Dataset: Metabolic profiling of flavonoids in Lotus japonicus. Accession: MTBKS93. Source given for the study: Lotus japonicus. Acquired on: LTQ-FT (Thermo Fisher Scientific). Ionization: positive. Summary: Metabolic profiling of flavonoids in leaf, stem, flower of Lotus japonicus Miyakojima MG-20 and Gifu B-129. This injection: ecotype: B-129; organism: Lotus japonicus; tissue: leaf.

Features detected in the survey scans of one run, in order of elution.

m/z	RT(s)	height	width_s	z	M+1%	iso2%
814.9699	3293	2.6e4	13	1	27	102
675.1375	3293	2.0e4	8	-	-	-
811.4357	3296	1.2e5	7	-	-	-
818.0084	3296	8.5e4	7	-	-	-
481.9948	3296	5.1e4	16	-	-	-
821.0010	3296	4.5e4	9	-	-	-
820.0064	3296	4.4e4	7	-	-	-
811.9387	3296	4.4e4	7	-	-	-
841.3992	3296	2.7e4	7	1	62	-
676.1435	3296	2.6e4	7	-	-	-
814.0165	3296	2.6e4	7	-	-	-
532.2884	3296	2.0e4	7	-	-	-
816.0109	3298	8.2e4	7	-	-	-
672.1474	3298	4.2e4	7	-	-	-
816.9784	3298	2.4e4	7	-	-	-
484.9875	3299	2.7e4	16	-	-	-
674.1368	3304	7.4e4	10	-	-	-
376.0400	3304	7.2e4	4	-	-	-
672.1379	3304	5.3e4	6	-	-	-
481.9898	3304	4.6e4	6	-	-	-
311.9971	3304	3.8e4	4	-	-	-
533.2769	3304	3.7e4	6	-	-	-
611.2915	3304	2.8e4	6	-	-	-
532.2822	3304	2.5e4	6	-	-	-
480.9781	3306	2.0e4	9	-	-	-
308.0017	3308	1.0e5	4	-	-	-
531.2773	3308	8.4e4	5	-	-	-
820.9820	3308	5.0e4	5	-	-	-
813.9974	3308	3.7e4	5	-	-	-
674.1322	3309	6.0e4	5	-	-	-
378.0362	3309	3.6e4	6	-	-	-
609.2666	3310	2.3e4	9	-	-	-
484.9890	3311	2.5e4	6	-	-	-
311.9959	3315	2.9e4	5	-	-	-
609.2680	3315	2.7e4	6	-	-	-
811.9247	3316	3.9e4	7	-	-	-
533.2841	3317	3.7e4	9	-	-	-
812.9961	3318	1.1e5	7	-	-	-
531.2785	3318	8.9e4	7	1	31	47
820.9845	3318	4.5e4	6	-	-	-
308.0024	3319	1.3e5	9	-	-	-
310.0000	3319	1.2e5	9	1	10	29
674.1356	3319	7.5e4	22	-	-	-
376.0396	3319	7.2e4	12	-	-	-
304.6422	3319	2.0e4	13	2	29	-
531.2847	3320	8.2e4	10	1	34	51
376.0431	3320	7.2e4	9	-	-	-
481.9951	3320	4.8e4	9	-	-	-
480.9778	3320	2.1e4	11	-	-	-
483.9933	3320	2.0e4	9	-	-	-
378.0365	3323	5.3e4	5	-	-	-
311.9959	3323	2.8e4	5	-	-	-
609.2676	3323	2.7e4	6	-	-	-
810.3912	3324	2.7e4	6	2	71	-
1101.7009	3325	7.4e4	15	-	-	-
816.9610	3325	2.6e4	6	-	-	-
814.9640	3325	2.4e4	6	-	-	-
378.0377	3328	7.6e4	9	-	-	-
304.6441	3330	2.0e4	12	-	-	-
672.1368	3331	5.6e4	25	1	30	-
609.2689	3332	3.1e4	12	1	37	-
817.9927	3333	9.4e4	18	-	-	-
810.3929	3334	2.6e4	14	2	74	-
814.9660	3334	2.4e4	12	-	-	-
625.2788	3337	2.7e4	38	1	35	-
841.8809	3337	2.2e4	18	1	56	-
304.6422	3337	2.1e4	12	-	-	-
674.1471	3339	6.1e4	10	-	-	-
531.2854	3340	8.5e4	7	1	22	39
376.0434	3340	7.0e4	7	1	8	105
540.6240	3340	2.6e4	7	1	8	-
308.0036	3342	1.1e5	5	1	5	-
821.0035	3342	4.8e4	6	-	-	-
672.1499	3342	4.4e4	7	-	-	-
810.3908	3345	2.5e4	6	2	92	-
309.9986	3346	8.1e4	9	-	-	-
820.9827	3346	5.6e4	14	1	30	-
814.9636	3346	2.7e4	6	1	33	-
1101.7000	3348	8.7e4	11	1	66	26
819.9901	3348	5.6e4	11	-	-	-
924.9173	3348	2.0e4	15	-	-	-
841.8815	3349	2.1e4	14	-	-	-
378.0367	3350	7.3e4	14	-	-	-
674.1339	3350	7.2e4	14	1	31	51
672.1364	3350	5.0e4	14	-	-	-
481.9893	3350	4.2e4	10	-	-	-
479.9919	3350	3.4e4	10	-	-	-
484.9809	3350	3.0e4	11	-	-	-
380.0338	3350	2.1e4	10	1	15	-
625.2786	3351	2.7e4	11	1	42	-
531.2779	3352	8.4e4	11	1	30	-
311.9964	3352	3.9e4	7	-	-	-
480.9780	3354	2.0e4	13	-	-	-
540.6235	3355	2.8e4	17	3	81	-
484.9894	3355	2.2e4	5	-	-	-
481.9951	3358	4.3e4	6	-	-	-
533.2837	3359	3.3e4	9	1	20	-
814.0151	3359	2.7e4	9	-	-	-
841.3976	3359	2.2e4	9	2	75	-
484.9827	3361	2.8e4	7	1	24	-
309.9989	3362	1.1e5	3	1	11	35
674.1347	3362	7.0e4	7	-	-	-
533.2765	3362	3.5e4	13	-	-	-
842.3809	3364	2.3e4	13	2	52	-
483.9871	3365	2.2e4	12	-	-	-
675.1379	3365	2.0e4	22	-	-	-
378.0395	3366	8.8e4	23	-	-	-
817.9921	3369	1.1e5	11	-	-	-
814.9633	3369	3.2e4	5	1	30	107
810.8939	3369	2.7e4	15	-	-	-
995.4576	3369	2.3e4	8	1	52	-
924.9182	3369	2.0e4	16	1	35	64
820.9821	3370	5.9e4	8	1	30	19
672.1367	3370	5.4e4	24	-	-	-
676.1315	3370	3.6e4	8	-	-	-
625.2784	3370	2.9e4	9	-	-	-
1123.6855	3370	2.4e4	16	1	65	-
812.9939	3373	1.3e5	10	-	-	-
815.9955	3373	9.7e4	19	-	-	-
819.9900	3373	5.1e4	25	-	-	-
811.9225	3373	3.9e4	8	-	-	-
479.9917	3374	2.9e4	8	-	-	-
380.0338	3374	2.6e4	18	-	-	-
532.2818	3374	2.3e4	7	-	-	-
813.0065	3375	1.1e5	6	-	-	-
818.0050	3375	8.5e4	6	-	-	-
311.9975	3375	4.2e4	6	-	-	-
1101.7265	3375	3.4e4	6	1	60	-
625.2876	3375	2.3e4	9	-	-	-
376.0422	3376	8.1e4	26	1	14	-
482.0010	3379	4.5e4	10	-	-	-
812.9938	3381	1.2e5	3	1	29	-
308.0017	3381	9.4e4	3	-	-	-
817.9945	3381	9.0e4	15	-	-	-
378.0377	3381	8.7e4	4	-	-	-
815.9946	3381	8.4e4	3	-	-	-
676.1309	3381	3.3e4	3	-	-	-
1102.7055	3382	4.5e4	6	-	-	-
814.9646	3382	2.1e4	4	-	-	-
810.8934	3382	2.0e4	3	-	-	-
540.6222	3384	3.2e4	18	3	75	-
484.9878	3384	2.4e4	8	1	9	-
813.0100	3386	1.0e5	14	-	-	-
376.0425	3386	9.5e4	21	1	14	100
674.1449	3386	5.8e4	17	-	-	-
821.0020	3386	5.0e4	11	-	-	-
609.2723	3386	3.2e4	27	-	-	-
676.1438	3386	2.6e4	22	-	-	-
376.0396	3387	7.9e4	7	1	16	-
820.9827	3387	5.2e4	9	-	-	-
672.1359	3387	4.9e4	9	-	-	-
819.9894	3387	4.8e4	9	-	-	-
311.9959	3387	4.0e4	11	-	-	-
609.2680	3387	2.9e4	10	-	-	-
674.1337	3388	6.7e4	10	-	-	-
308.0008	3388	6.5e4	6	1	24	-
1102.7050	3388	5.3e4	9	-	-	-
625.2783	3388	2.4e4	9	1	40	-
531.2831	3389	7.9e4	28	-	-	-
820.0067	3389	4.9e4	14	-	-	-
812.9939	3390	1.1e5	9	1	31	-
676.1309	3390	3.3e4	9	-	-	-
841.3786	3390	2.8e4	9	2	75	-
810.3921	3390	2.4e4	9	1	36	-
533.2760	3391	3.3e4	8	-	-	-
816.9591	3393	2.6e4	7	-	-	-
814.9653	3393	2.5e4	7	-	-	-
810.8936	3393	2.1e4	7	-	-	-
481.9938	3395	4.5e4	21	-	-	-
611.2990	3395	2.9e4	14	-	-	-
484.9864	3395	2.5e4	9	-	-	-
814.0150	3395	2.5e4	14	-	-	-
625.2895	3395	2.0e4	14	-	-	-
820.9983	3396	4.5e4	8	1	19	11
811.9391	3396	4.4e4	20	-	-	-
841.3974	3396	2.3e4	14	-	-	-
376.0395	3398	6.4e4	4	-	-	-
819.9903	3398	5.3e4	3	-	-	-
311.9959	3398	3.2e4	3	-	-	-
304.6424	3401	2.0e4	13	-	-	-
378.0366	3402	7.9e4	17	-	-	-
483.9878	3402	2.0e4	7	-	-	-
540.6178	3403	2.6e4	8	3	51	-
820.9845	3405	5.2e4	16	-	-	-
672.1373	3405	4.7e4	19	-	-	-
311.9963	3405	4.5e4	16	-	-	-
481.9916	3405	4.4e4	7	-	-	-
533.2782	3405	3.2e4	7	-	-	-
625.2796	3405	3.1e4	19	-	-	-
380.0348	3405	2.3e4	7	-	-	-
820.9943	3406	5.4e4	7	-	-	-
378.0459	3407	7.3e4	5	-	-	-
810.3930	3410	2.7e4	8	-	-	-
674.1345	3412	6.4e4	19	-	-	-
816.9631	3414	2.3e4	8	-	-	-
821.0043	3417	3.7e4	6	-	-	-
